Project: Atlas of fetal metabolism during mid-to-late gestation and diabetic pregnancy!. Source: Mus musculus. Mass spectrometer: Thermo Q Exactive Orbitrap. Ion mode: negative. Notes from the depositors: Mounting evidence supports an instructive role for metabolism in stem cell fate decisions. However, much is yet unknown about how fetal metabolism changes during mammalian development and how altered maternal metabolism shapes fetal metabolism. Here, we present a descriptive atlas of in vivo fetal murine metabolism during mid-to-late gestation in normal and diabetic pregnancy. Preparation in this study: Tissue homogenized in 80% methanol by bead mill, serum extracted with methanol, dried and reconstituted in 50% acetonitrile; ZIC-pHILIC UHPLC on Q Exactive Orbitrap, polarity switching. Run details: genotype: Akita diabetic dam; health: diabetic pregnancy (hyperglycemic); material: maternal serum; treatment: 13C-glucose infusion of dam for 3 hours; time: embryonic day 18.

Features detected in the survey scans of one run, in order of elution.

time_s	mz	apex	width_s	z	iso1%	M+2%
559	553.095	4.9e4	22	-	-	-
559	351.118	4.4e4	15	-	-	-
559	137.980	4.4e4	25	-	-	-
559	546.963	3.9e4	22	-	-	-
559	824.908	3.8e4	18	-	-	-
559	144.974	3.8e4	91	-	-	-
559	276.969	3.2e4	25	-	-	-
559	742.911	2.7e4	15	-	-	-
559	293.175	2.1e4	22	-	-	-
562	431.014	1.2e5	18	-	-	-
562	449.025	8.1e4	22	-	-	-
562	346.991	6.5e4	28	-	-	-
562	189.050	4.0e4	13	-	-	-
566	307.150	4.0e5	18	1	25	15
566	313.170	1.1e5	18	-	-	-
566	304.990	9.0e4	18	-	-	-
566	293.134	8.9e4	22	-	-	-
566	335.156	8.4e4	18	1	24	-
566	236.987	7.3e4	25	-	-	-
566	206.980	4.7e4	19	-	-	-
566	839.040	4.5e4	25	1	59	-
566	405.126	4.0e4	28	-	-	-
566	310.160	3.9e4	15	-	-	-
566	161.007	3.5e4	12	-	-	-
566	116.927	2.9e4	22	-	-	-
566	187.107	2.8e4	13	-	-	-
566	390.952	2.7e4	12	-	-	-
566	359.048	2.7e4	15	-	-	-
566	757.041	1.7e4	13	-	-	-
569	499.103	2.1e5	31	1	20	-
569	415.035	1.8e5	12	-	-	-
569	258.977	1.1e5	16	-	-	-
569	210.023	1.0e5	19	-	-	-
569	289.114	9.4e4	16	-	-	-
569	135.069	9.2e4	16	-	-	-
569	823.063	8.2e4	28	1	49	35
569	448.987	6.3e4	22	-	-	-
569	205.034	5.6e4	12	-	-	-
569	213.033	4.6e4	19	-	-	-
569	128.984	4.5e4	12	-	-	-
569	88.986	3.6e4	16	-	-	-
569	763.045	3.1e4	19	-	-	-
569	241.978	2.8e4	12	-	-	-
569	619.049	2.7e4	12	-	-	-
569	845.042	2.5e4	16	-	-	-
569	193.025	2.3e4	19	-	-	-
569	135.039	2.1e4	18	-	-	-
572	203.102	1.7e5	16	-	-	-
572	433.009	1.4e5	25	1	19	-
572	741.064	1.2e5	25	1	37	18
572	138.038	8.7e4	22	-	-	-
572	445.075	8.5e4	19	-	-	-
572	139.042	7.4e4	22	-	-	-
572	521.072	7.1e4	19	-	-	-
572	388.964	5.4e4	13	-	-	-
572	543.019	3.9e4	13	-	-	-
572	182.975	3.2e4	66	-	-	-
572	537.049	2.3e4	13	-	-	-
575	725.087	2.2e5	19	1	42	32
575	135.011	1.2e5	25	-	-	-
575	134.987	8.1e4	16	-	-	-
575	649.092	6.8e4	16	1	49	-
575	310.987	6.1e4	16	-	-	-
575	432.975	4.9e4	47	-	-	-
575	80.964	4.5e4	46	-	-	-
575	748.070	2.3e4	13	-	-	-
578	335.033	2.6e5	25	1	19	-
578	182.935	1.2e5	125	-	-	-
578	182.954	8.8e4	100	-	-	-
578	527.057	8.2e4	12	2	63	-
578	416.150	7.2e4	12	-	-	-
578	519.068	6.4e4	12	2	63	-
578	439.017	5.2e4	12	-	-	-
578	665.069	5.1e4	19	-	-	-
578	684.086	4.6e4	12	-	-	-
578	184.892	2.9e4	53	-	-	-
578	524.138	2.5e4	19	-	-	-
581	246.990	3.2e5	18	-	-	-
581	199.968	2.3e5	18	-	-	-
581	347.001	2.1e5	37	-	-	-
581	368.058	1.6e5	12	-	-	-
581	957.146	8.5e4	9	-	-	-
584	351.013	3.7e5	18	-	-	-
584	352.013	2.9e5	22	-	-	-
584	156.072	1.6e5	15	-	-	-
584	78.263	1.3e5	22	-	-	-
584	155.968	1.3e5	21	-	-	-
584	156.028	1.3e5	18	-	-	-
584	659.064	1.1e5	25	-	-	-
584	164.065	1.1e5	18	-	-	-
584	176.501	7.4e4	18	-	-	-
587	627.087	5.6e5	15	1	31	-
587	333.021	5.1e5	18	-	-	-
587	145.016	4.8e5	15	-	-	-
587	313.066	3.7e5	22	-	-	-
587	348.000	3.7e5	19	-	-	-
587	144.991	3.4e5	16	-	-	-
587	313.032	3.0e5	22	-	-	-
587	935.177	2.8e5	15	1	48	-
587	291.041	2.7e5	22	-	-	-
587	313.201	2.5e5	22	-	-	-
587	116.034	2.3e5	19	-	-	-
587	166.006	2.2e5	18	-	-	-
587	215.066	2.2e5	19	-	-	-
587	86.022	2.1e5	12	-	-	-
587	703.117	1.7e5	25	1	40	-
587	259.021	1.3e5	22	-	-	-
587	182.988	1.2e5	28	-	-	-
587	173.495	1.2e5	19	-	-	-
587	102.018	1.1e5	19	-	-	-
587	175.002	1.1e5	15	-	-	-
587	123.078	1.1e5	12	-	-	-
587	145.013	9.2e4	15	-	-	-
587	87.030	8.8e4	16	-	-	-
587	164.508	8.3e4	22	-	-	-
587	145.048	7.7e4	15	-	-	-
587	217.082	7.7e4	12	-	-	-
587	719.094	7.4e4	25	-	-	-
587	233.153	7.1e4	166	-	-	-
587	165.008	7.1e4	18	-	-	-
587	626.092	6.9e4	15	-	-	-
587	144.029	6.6e4	22	-	-	-
587	129.054	6.3e4	411	-	-	-
587	177.991	6.2e4	19	-	-	-
587	82.257	6.0e4	22	-	-	-
587	166.049	5.9e4	19	-	-	-
587	205.158	4.6e4	34	-	-	-
590	114.054	5.6e5	19	-	-	-
590	272.064	5.1e5	16	-	-	-
590	919.201	4.7e5	19	1	61	47
590	497.042	3.8e5	19	-	-	-
590	101.047	3.7e5	16	-	-	-
590	173.091	3.5e5	12	-	-	-
590	187.981	3.1e5	19	-	-	-
590	312.907	2.8e5	25	-	-	-
590	231.061	2.7e5	12	-	-	-
590	201.086	2.6e5	16	-	-	-
590	158.044	2.5e5	12	-	-	-
590	132.028	2.4e5	16	-	-	-
590	157.521	2.3e5	25	-	-	-
590	156.042	2.2e5	18	-	-	-
590	100.039	2.2e5	12	-	-	-
590	426.971	2.2e5	19	-	-	-
590	155.970	1.9e5	16	-	-	-
590	159.112	1.8e5	16	-	-	-
590	495.039	1.7e5	19	-	-	-
590	223.485	1.7e5	19	-	-	-
590	173.055	1.7e5	12	-	-	-
590	496.041	1.7e5	19	-	-	-
590	352.996	1.6e5	22	-	-	-
590	277.066	1.5e5	16	-	-	-
590	354.992	1.4e5	22	-	-	-
590	742.021	1.3e5	22	-	-	-
590	157.060	1.2e5	16	-	-	-
590	210.032	1.2e5	29	-	-	-
590	73.021	1.1e5	16	-	-	-
590	185.998	9.5e4	25	-	-	-
590	156.002	9.3e4	16	-	-	-
590	189.086	9.1e4	15	-	-	-
590	182.898	8.9e4	50	-	-	-
590	175.502	8.7e4	18	-	-	-
590	369.059	8.6e4	22	-	-	-
590	171.076	8.3e4	13	-	-	-
590	233.076	8.3e4	19	-	-	-
590	183.029	7.1e4	47	-	-	-
593	376.972	5.4e5	19	-	-	-
593	344.004	2.0e5	19	-	-	-
593	212.982	1.7e5	16	-	-	-
593	243.506	1.6e5	25	-	-	-
593	391.007	1.6e5	25	-	-	-
593	312.997	1.4e5	22	-	-	-
593	248.017	1.0e5	22	-	-	-
593	98.023	1.0e5	31	-	-	-
593	216.980	8.8e4	19	-	-	-
597	274.140	2.0e5	16	-	-	-
597	477.074	1.7e5	16	-	-	-
597	184.984	8.7e4	25	-	-	-
600	291.129	1.8e5	13	-	-	-
600	118.997	8.8e4	26	-	-	-
600	182.971	8.2e4	13	-	-	-
603	201.134	2.1e5	16	-	-	-
603	431.014	1.9e5	13	-	-	-
603	168.980	1.8e5	16	-	-	-
603	449.025	1.7e5	13	-	-	-
603	115.002	1.1e5	244	-	-	-
603	170.995	5.2e4	30	-	-	-
603	239.058	4.1e4	388	-	-	-
603	143.070	3.1e4	382	-	-	-
603	220.975	1.5e4	13	-	-	-
606	411.040	2.0e5	13	-	-	-
606	190.034	1.8e5	13	-	-	-
606	146.044	1.7e5	16	-	-	-
606	525.940	1.4e5	16	-	-	-
606	313.003	1.2e5	16	-	-	-
606	467.955	7.6e4	20	-	-	-
606	433.009	5.8e4	13	-	-	-
606	623.916	5.1e4	13	-	-	-
606	289.067	5.0e4	16	-	-	-
606	194.904	4.8e4	34	-	-	-
606	113.023	2.5e4	385	-	-	-
